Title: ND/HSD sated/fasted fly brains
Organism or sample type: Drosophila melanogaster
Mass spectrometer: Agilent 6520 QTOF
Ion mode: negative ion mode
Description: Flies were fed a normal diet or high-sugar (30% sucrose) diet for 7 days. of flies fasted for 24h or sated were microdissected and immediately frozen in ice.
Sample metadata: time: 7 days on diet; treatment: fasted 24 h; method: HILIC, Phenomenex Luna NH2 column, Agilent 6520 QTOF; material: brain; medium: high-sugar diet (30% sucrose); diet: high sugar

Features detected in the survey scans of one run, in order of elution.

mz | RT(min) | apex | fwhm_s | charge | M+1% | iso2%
735.495 | 9.57 | 1.6e3 | 12 | 1 | 36 | -
776.449 | 9.57 | 1.5e3 | 16 | 1 | 61 | -
115.076 | 9.59 | 1.5e3 | 33 | - | - | -
810.520 | 9.59 | 7.4e2 | 15 | - | - | -
798.483 | 9.59 | 7.2e2 | 29 | - | - | -
256.231 | 9.61 | 8.3e2 | 8 | - | - | -
149.986 | 9.62 | 1.0e3 | 13 | - | - | -
254.176 | 9.64 | 7.8e2 | 11 | - | - | -
285.049 | 9.64 | 6.4e2 | 9 | - | - | -
325.021 | 9.66 | 8.3e2 | 8 | - | - | -
270.880 | 9.67 | 8.8e2 | 14 | - | - | -
208.070 | 9.69 | 1.4e3 | 46 | - | - | -
288.906 | 9.71 | 1.4e3 | 8 | - | - | -
193.054 | 9.71 | 9.0e2 | 104 | - | - | -
336.898 | 9.72 | 1.0e3 | 33 | - | - | -
729.553 | 9.72 | 6.4e2 | 13 | - | - | -
706.464 | 9.74 | 8.1e2 | 14 | - | - | -
704.448 | 9.76 | 7.5e2 | 11 | - | - | -
288.909 | 9.77 | 1.5e3 | 23 | - | - | -
816.435 | 9.77 | 8.6e2 | 8 | - | - | -
176.929 | 9.77 | 7.6e2 | 22 | - | - | -
413.298 | 9.77 | 6.4e2 | 9 | - | - | -
292.891 | 9.79 | 1.3e3 | 15 | - | - | -
285.100 | 9.79 | 1.3e3 | 87 | - | - | -
742.537 | 9.79 | 1.2e3 | 100 | - | - | -
155.946 | 9.79 | 1.1e3 | 24 | - | - | -
122.968 | 9.79 | 8.8e2 | 19 | - | - | -
204.911 | 9.79 | 6.8e2 | 14 | - | - | -
539.137 | 9.81 | 1.8e3 | 26 | - | - | -
249.031 | 9.81 | 1.6e3 | 15 | - | - | -
150.936 | 9.81 | 7.7e2 | 21 | - | - | -
114.924 | 9.81 | 6.7e2 | 23 | - | - | -
728.555 | 9.82 | 1.2e3 | 21 | - | - | -
138.941 | 9.82 | 9.9e2 | 12 | - | - | -
254.908 | 9.84 | 7.7e2 | 18 | - | - | -
234.921 | 9.86 | 1.0e3 | 30 | - | - | -
177.041 | 9.86 | 7.1e2 | 8 | - | - | -
174.955 | 9.87 | 1.4e3 | 22 | - | - | -
156.949 | 9.87 | 1.2e3 | 28 | - | - | -
233.044 | 9.87 | 1.1e3 | 24 | - | - | -
138.940 | 9.87 | 1.0e3 | 11 | - | - | -
254.957 | 9.87 | 8.3e2 | 20 | - | - | -
726.543 | 9.87 | 8.3e2 | 93 | - | - | -
541.136 | 9.87 | 8.0e2 | 19 | - | - | -
383.118 | 9.87 | 7.2e2 | 25 | - | - | -
233.924 | 9.89 | 1.4e3 | 22 | - | - | -
258.920 | 9.89 | 1.1e3 | 20 | - | - | -
210.923 | 9.91 | 1.8e3 | 24 | - | - | -
740.522 | 9.91 | 8.1e2 | 74 | 1 | 53 | -
325.021 | 9.91 | 7.2e2 | 5 | - | - | -
364.888 | 9.91 | 7.2e2 | 16 | - | - | -
310.899 | 9.92 | 7.8e2 | 25 | - | - | -
135.971 | 9.94 | 6.7e2 | 53 | - | - | -
729.560 | 9.99 | 6.4e2 | 22 | - | - | -
297.974 | 10.02 | 9.2e2 | 6 | - | - | -
743.541 | 10.02 | 7.2e2 | 52 | - | - | -
1030.006 | 10.04 | 7.7e2 | 9 | - | - | -
322.039 | 10.06 | 7.3e2 | 21 | - | - | -
628.175 | 10.07 | 1.6e3 | 22 | - | - | -
335.928 | 10.07 | 7.2e2 | 32 | - | - | -
375.949 | 10.11 | 1.9e3 | 25 | - | - | -
272.005 | 10.11 | 8.1e2 | 21 | - | - | -
163.999 | 10.12 | 2.1e3 | 22 | - | - | -
297.971 | 10.12 | 1.1e3 | 16 | - | - | -
376.959 | 10.12 | 8.4e2 | 10 | - | - | -
79.958 | 10.12 | 8.2e2 | 17 | - | - | -
273.002 | 10.14 | 1.2e3 | 12 | - | - | -
521.035 | 10.14 | 7.9e2 | 12 | - | - | -
310.996 | 10.14 | 7.5e2 | 15 | - | - | -
543.014 | 10.14 | 6.4e2 | 7 | - | - | -
433.973 | 10.16 | 9.6e2 | 16 | - | - | -
499.050 | 10.16 | 7.3e2 | 12 | - | - | -
325.017 | 10.16 | 6.3e2 | 15 | - | - | -
283.264 | 10.17 | 1.8e3 | 14 | - | - | -
376.964 | 10.17 | 8.8e2 | 8 | - | - | -
241.977 | 10.19 | 1.4e3 | 26 | - | - | -
181.966 | 10.19 | 1.3e3 | 27 | - | - | -
418.000 | 10.21 | 1.3e3 | 16 | - | - | -
288.971 | 10.21 | 8.2e2 | 19 | - | - | -
319.954 | 10.22 | 8.8e2 | 26 | - | - | -
891.975 | 10.26 | 1.0e3 | 30 | 2 | 66 | -
94.981 | 10.27 | 1.0e3 | 25 | - | - | -
336.900 | 10.27 | 7.4e2 | 20 | - | - | -
890.969 | 10.29 | 2.1e3 | 23 | 2 | 97 | -
199.172 | 10.29 | 7.6e2 | 18 | - | - | -
210.922 | 10.31 | 1.4e3 | 22 | - | - | -
273.002 | 10.31 | 6.8e2 | 4 | - | - | -
235.180 | 10.31 | 6.4e2 | 54 | - | - | -
254.903 | 10.32 | 6.6e2 | 13 | - | - | -
249.030 | 10.36 | 1.4e3 | 4 | - | - | -
889.959 | 10.36 | 1.1e3 | 14 | - | - | -
184.059 | 10.36 | 8.2e2 | 19 | - | - | -
182.155 | 10.36 | 7.7e2 | 15 | - | - | -
226.144 | 10.37 | 1.8e3 | 22 | - | - | -
875.944 | 10.37 | 1.5e3 | 20 | - | - | -
121.029 | 10.37 | 9.0e2 | 59 | - | - | -
220.029 | 10.37 | 7.0e2 | 11 | - | - | -
310.901 | 10.37 | 6.7e2 | 9 | - | - | -
284.268 | 10.37 | 6.6e2 | 17 | - | - | -
118.050 | 10.39 | 6.5e2 | 19 | - | - | -
1000.925 | 10.41 | 1.3e3 | 73 | - | - | -
270.879 | 10.41 | 8.0e2 | 15 | - | - | -
156.947 | 10.42 | 1.3e3 | 20 | - | - | -
876.449 | 10.44 | 1.0e3 | 21 | - | - | -
233.045 | 10.44 | 1.0e3 | 46 | - | - | -
174.954 | 10.46 | 1.6e3 | 57 | - | - | -
199.170 | 10.46 | 7.4e2 | 15 | - | - | -
131.082 | 10.47 | 1.9e3 | 11 | - | - | -
728.559 | 10.49 | 1.1e3 | 80 | - | - | -
249.035 | 10.49 | 1.1e3 | 16 | - | - | -
292.057 | 10.51 | 1.1e3 | 12 | - | - | -
782.492 | 10.52 | 1.5e3 | 13 | - | - | -
891.462 | 10.52 | 6.5e2 | 8 | - | - | -
1041.040 | 10.54 | 1.1e3 | 78 | - | - | -
249.029 | 10.54 | 8.5e2 | 7 | - | - | -
120.038 | 10.59 | 6.6e2 | 36 | - | - | -
203.020 | 10.61 | 1.0e3 | 19 | - | - | -
310.897 | 10.61 | 7.8e2 | 18 | - | - | -
785.511 | 10.61 | 7.7e2 | 31 | - | - | -
263.034 | 10.67 | 9.1e2 | 10 | - | - | -
214.912 | 10.67 | 7.8e2 | 9 | - | - | -
173.957 | 10.69 | 2.1e3 | 72 | - | - | -
156.949 | 10.69 | 1.1e3 | 20 | - | - | -
254.960 | 10.69 | 8.4e2 | 29 | - | - | -
176.929 | 10.69 | 7.5e2 | 8 | - | - | -
292.062 | 10.69 | 7.3e2 | 6 | - | - | -
273.009 | 10.69 | 6.4e2 | 18 | - | - | -
313.111 | 10.71 | 1.1e3 | 12 | - | - | -
128.036 | 10.71 | 9.9e2 | 16 | - | - | -
188.937 | 10.71 | 7.0e2 | 4 | - | - | -
183.016 | 10.72 | 1.7e3 | 17 | - | - | -
319.025 | 10.72 | 1.0e3 | 16 | - | - | -
194.939 | 10.74 | 2.1e3 | 78 | - | - | -
283.264 | 10.74 | 1.9e3 | 36 | - | - | -
210.925 | 10.74 | 1.6e3 | 11 | - | - | -
234.922 | 10.74 | 1.0e3 | 20 | - | - | -
121.030 | 10.74 | 7.7e2 | 16 | - | - | -
288.981 | 10.74 | 6.8e2 | 17 | - | - | -
968.001 | 10.77 | 7.5e2 | 69 | - | - | -
352.859 | 10.77 | 6.4e2 | 17 | - | - | -
992.511 | 10.79 | 9.7e2 | 18 | 2 | 80 | -
270.883 | 10.81 | 8.4e2 | 14 | - | - | -
310.900 | 10.81 | 7.4e2 | 5 | - | - | -
177.040 | 10.81 | 6.9e2 | 6 | - | - | -
247.041 | 10.87 | 1.8e3 | 13 | - | - | -
208.072 | 10.87 | 8.2e2 | 16 | - | - | -
249.033 | 10.89 | 1.0e3 | 25 | - | - | -
325.018 | 10.89 | 9.0e2 | 19 | - | - | -
292.892 | 10.92 | 1.5e3 | 64 | - | - | -
978.496 | 10.94 | 9.6e2 | 21 | 2 | 93 | -
978.989 | 10.94 | 9.2e2 | 20 | - | - | -
183.013 | 10.94 | 7.3e2 | 12 | - | - | -
691.978 | 10.97 | 9.4e2 | 40 | - | - | -
210.921 | 10.99 | 1.5e3 | 25 | - | - | -
156.951 | 10.99 | 1.2e3 | 8 | - | - | -
135.970 | 11.01 | 7.9e2 | 18 | - | - | -
220.887 | 11.02 | 6.8e2 | 30 | - | - | -
155.946 | 11.04 | 1.3e3 | 48 | - | - | -
122.966 | 11.04 | 8.3e2 | 17 | - | - | -
199.167 | 11.04 | 6.5e2 | 12 | - | - | -
177.039 | 11.04 | 6.4e2 | 9 | - | - | -
310.903 | 11.06 | 1.0e3 | 8 | - | - | -
336.899 | 11.06 | 6.8e2 | 55 | - | - | -
283.263 | 11.07 | 1.5e3 | 65 | - | - | -
192.902 | 11.07 | 9.4e2 | 24 | - | - | -
172.060 | 11.07 | 8.4e2 | 20 | - | - | -
364.888 | 11.07 | 7.4e2 | 28 | - | - | -
114.925 | 11.07 | 6.6e2 | 8 | - | - | -
288.908 | 11.09 | 1.2e3 | 66 | - | - | -
234.921 | 11.14 | 1.1e3 | 36 | - | - | -
233.924 | 11.16 | 1.1e3 | 30 | - | - | -
208.071 | 11.17 | 7.2e2 | 24 | - | - | -
285.100 | 11.19 | 8.9e2 | 29 | - | - | -
132.936 | 11.21 | 1.4e3 | 67 | - | - | -
665.215 | 11.24 | 1.9e3 | 36 | 1 | 23 | -
984.002 | 11.26 | 6.5e2 | 19 | - | - | -
174.954 | 11.29 | 1.3e3 | 18 | - | - | -
134.973 | 11.29 | 1.0e3 | 75 | - | - | -
156.952 | 11.31 | 1.8e3 | 12 | - | - | -
98.952 | 11.31 | 1.3e3 | 34 | - | - | -
1002.924 | 11.31 | 9.1e2 | 20 | - | - | -
122.967 | 11.32 | 1.7e3 | 14 | - | - | -
254.958 | 11.32 | 1.6e3 | 38 | - | - | -
138.942 | 11.32 | 1.2e3 | 33 | - | - | -
204.913 | 11.32 | 1.2e3 | 31 | - | - | -
200.129 | 11.32 | 6.6e2 | 28 | - | - | -
124.963 | 11.32 | 6.4e2 | 10 | - | - | -
174.950 | 11.34 | 1.2e3 | 9 | - | - | -
176.927 | 11.34 | 9.9e2 | 14 | - | - | -
244.905 | 11.34 | 8.3e2 | 6 | - | - | -
158.951 | 11.34 | 7.7e2 | 16 | - | - | -
294.902 | 11.36 | 1.3e3 | 7 | - | - | -
705.990 | 11.37 | 1.8e3 | 62 | - | - | -
155.063 | 11.37 | 1.2e3 | 30 | - | - | -
354.860 | 11.37 | 1.0e3 | 4 | - | - | -
248.895 | 11.37 | 8.6e2 | 8 | - | - | -
214.917 | 11.37 | 7.3e2 | 16 | - | - | -
198.965 | 11.39 | 1.4e3 | 21 | - | - | -
230.917 | 11.39 | 1.2e3 | 24 | - | - | -
701.191 | 11.39 | 1.0e3 | 30 | - | - | -
